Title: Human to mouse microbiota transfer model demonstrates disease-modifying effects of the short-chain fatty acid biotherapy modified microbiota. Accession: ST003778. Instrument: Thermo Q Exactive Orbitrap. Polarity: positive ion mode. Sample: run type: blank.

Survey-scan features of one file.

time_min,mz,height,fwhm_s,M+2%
11.76,212.0565,2.8e5,13,-
11.76,340.3293,2.2e5,9,-
11.76,359.1831,1.6e5,102,-
11.76,340.1803,1.5e5,7,-
11.76,413.8606,1.3e5,8,-
11.76,472.3787,1.2e5,20,-
11.76,612.8346,1.2e5,8,-
11.76,206.1025,1.1e5,7,-
11.76,317.1722,1.1e5,9,-
11.76,348.2571,1.0e5,13,-
11.76,182.1907,9.5e4,6,-
11.77,1010.7693,1.0e5,14,-
11.77,350.2680,8.9e4,8,-
11.79,99.0918,2.0e5,49,-
11.79,265.2391,1.3e5,41,-
11.79,111.0442,1.2e5,50,-
11.79,679.4518,1.1e5,8,-
11.79,119.0553,1.1e5,20,-
11.79,235.1181,1.0e5,27,-
11.79,198.1858,1.0e5,22,-
11.79,182.1543,9.5e4,15,-
11.79,163.1333,9.4e4,47,-
11.80,222.1492,2.7e5,125,-
11.80,215.1144,1.8e5,132,-
11.80,157.0975,1.1e5,7,-
11.80,250.1898,1.1e5,7,-
11.80,186.9125,1.0e5,16,-
11.80,679.5723,1.0e5,31,-
11.82,284.1665,1.3e5,16,-
11.82,121.9663,9.9e4,16,-
11.83,212.0114,1.2e5,24,-
11.83,144.1023,1.1e5,7,-
11.83,342.2657,1.1e5,36,-
11.83,581.8348,1.1e5,7,-
11.83,114.0664,1.0e5,14,-
11.83,398.8422,1.0e5,11,-
11.83,200.1760,1.0e5,17,-
11.83,173.0811,9.1e4,8,-
11.83,365.2069,8.7e4,30,-
11.85,256.1154,1.8e5,17,-
11.85,212.1760,1.6e5,61,-
11.85,292.1715,1.4e5,10,-
11.85,1114.7569,1.3e5,19,-
11.85,338.1391,1.1e5,27,-
11.85,373.2585,1.1e5,17,-
11.85,623.8284,1.1e5,6,-
11.85,398.8723,9.7e4,19,-
11.85,414.8504,8.8e4,18,-
11.86,100.1122,2.0e5,13,-
11.88,758.8204,2.2e5,45,-
11.88,348.7738,1.6e5,39,-
11.88,188.1034,1.4e5,58,-
11.88,379.2378,1.3e5,69,-
11.88,203.1071,1.2e5,15,-
11.90,230.1252,2.9e5,72,-
11.90,228.1344,1.1e5,7,-
11.90,116.0820,1.0e5,46,-
11.91,179.1071,1.4e5,16,-
11.91,937.7728,8.7e4,7,-
11.93,199.1060,2.1e5,16,-
11.93,252.1593,1.1e5,31,-
11.93,413.7918,1.1e5,14,-
11.93,158.0970,1.0e5,9,-
11.93,246.1342,9.8e4,4,-
11.93,120.0657,9.7e4,12,-
11.93,760.7861,8.7e4,12,-
11.94,124.0041,9.7e4,11,-
11.96,324.2284,1.3e5,50,-
11.96,926.7854,1.3e5,21,-
11.97,317.1726,1.5e5,41,-
11.97,147.0848,1.3e5,35,-
11.97,237.1798,1.2e5,74,-
11.97,357.2834,1.1e5,4,-
11.97,226.1079,1.1e5,16,-
11.97,130.1341,8.5e4,6,-
11.99,698.7909,1.2e5,6,-
11.99,979.7651,1.1e5,25,-
11.99,165.0672,1.1e5,7,-
11.99,227.1524,1.0e5,11,-
11.99,178.1077,9.3e4,13,-
12.00,546.7948,1.5e5,19,-
12.00,895.7859,1.2e5,29,-
12.00,185.1288,1.2e5,33,-
12.00,226.1917,9.6e4,15,-
12.00,211.1446,8.7e4,10,-
12.02,601.8473,2.1e5,13,-
12.02,636.7880,1.5e5,25,-
12.02,453.2780,1.4e5,28,-
12.02,340.3155,1.3e5,15,-
12.02,213.1785,1.3e5,41,-
12.02,150.0270,9.4e4,31,-
12.02,238.1809,8.7e4,9,-
12.02,234.9307,8.4e4,11,-
12.04,156.1135,4.3e5,72,-
12.04,132.1134,3.7e5,62,-
12.04,590.8568,1.7e5,25,-
12.04,128.9722,1.3e5,7,-
12.04,166.0648,9.9e4,9,-
12.04,176.0920,9.5e4,10,-
12.04,197.1291,9.3e4,13,-
12.04,253.0820,9.1e4,39,-
12.04,612.8363,9.1e4,9,-
12.05,129.1024,1.8e5,19,-
12.05,187.1271,1.1e5,5,-
12.05,158.1180,9.2e4,17,-
12.05,224.1860,8.8e4,16,-
12.07,340.1926,1.2e5,12,-
12.07,123.0448,9.8e4,7,-
12.08,472.3783,1.5e5,24,-
12.08,297.1446,1.4e5,48,-
12.08,250.1894,1.2e5,17,-
12.08,288.1083,1.1e5,37,-
12.08,342.1344,1.0e5,26,-
12.08,362.0231,9.6e4,7,-
12.10,212.1287,3.2e5,22,-
12.10,340.3279,1.7e5,11,-
12.10,340.1799,1.4e5,19,-
12.10,340.2039,1.4e5,13,-
12.10,466.8443,1.2e5,14,-
12.10,128.9928,1.1e5,35,-
12.10,147.9984,9.2e4,16,-
12.11,1136.7424,2.1e5,38,-
12.11,227.1395,1.0e5,15,-
12.11,307.2133,9.3e4,19,-
12.11,633.8513,8.9e4,5,-
12.13,227.0867,2.4e5,13,-
12.13,128.9151,1.1e5,28,-
12.13,172.1699,1.0e5,21,-
12.13,184.1452,9.6e4,9,-
12.13,194.1040,8.6e4,5,-
12.14,205.1021,1.0e5,33,-
12.14,148.0395,9.5e4,42,-
12.14,760.7920,8.9e4,8,-
12.14,277.7315,8.8e4,8,-
12.16,100.1123,1.9e5,34,-
12.16,212.1389,1.8e5,6,-
12.16,180.0446,1.4e5,184,-
12.16,172.0973,1.2e5,16,-
12.18,559.8569,1.4e5,41,-
12.18,343.1542,1.3e5,24,-
12.18,831.8118,1.3e5,9,-
12.18,268.1909,1.0e5,16,-
12.18,302.5653,9.5e4,7,-
12.18,696.8192,9.2e4,17,-
12.19,134.0814,2.8e5,17,-
12.19,990.7605,9.2e4,20,-
12.21,161.0968,2.7e5,97,-
12.21,120.9405,1.0e5,24,-
12.21,182.1544,9.5e4,8,-
12.21,138.0553,9.3e4,14,-
12.22,705.8394,2.2e5,55,-
12.22,123.0072,1.0e5,16,-
12.22,496.3004,9.5e4,5,-
12.24,86.0965,1.1e5,18,-
12.24,231.1343,1.0e5,9,-
12.24,621.3861,9.5e4,7,-
12.24,114.0663,9.2e4,19,-
12.24,188.0327,8.9e4,7,-
12.24,873.8018,8.7e4,19,-
12.25,352.7549,1.5e5,11,-
12.25,937.7759,1.4e5,18,-
12.25,340.7836,1.2e5,10,-
12.25,152.0709,1.1e5,41,-
12.25,665.8188,1.0e5,12,-
12.25,238.1444,1.0e5,7,-
12.25,304.2483,9.0e4,11,-
12.27,161.0637,3.4e5,20,-
12.27,592.8298,2.1e5,64,-
12.27,157.0975,1.1e5,27,-
12.27,180.1025,1.1e5,17,-
12.27,1063.7513,1.1e5,10,-
12.27,398.8419,9.6e4,21,-
12.27,212.0145,9.3e4,13,-
12.27,112.1122,8.7e4,30,-
12.28,128.9697,2.5e5,7,-
12.28,614.8089,2.0e5,48,-
12.28,906.7760,1.8e5,66,-
12.28,1114.7590,1.3e5,19,-
12.28,265.1771,1.2e5,33,-
12.28,166.0647,1.1e5,11,-
12.28,1158.7188,1.0e5,11,-
12.30,256.0594,3.2e5,93,-
12.32,268.1170,1.4e5,26,-
12.32,131.1293,1.2e5,16,-
12.32,780.8008,1.2e5,14,-
12.32,679.4514,1.0e5,13,-
12.32,238.1811,9.4e4,11,-
12.32,211.1446,9.2e4,8,-
12.32,228.9019,8.7e4,22,-
12.32,155.1069,8.7e4,8,-
12.32,193.1342,8.6e4,10,-
12.33,124.0847,1.2e5,12,-
12.33,360.2564,1.2e5,11,-
12.33,242.1865,1.0e5,23,-
12.33,126.1031,9.7e4,9,-
12.33,183.0653,9.3e4,7,-
12.35,208.0571,2.2e5,12,-
12.35,811.8025,1.8e5,39,-
12.35,149.1176,1.1e5,39,-
12.35,166.0969,9.2e4,7,-
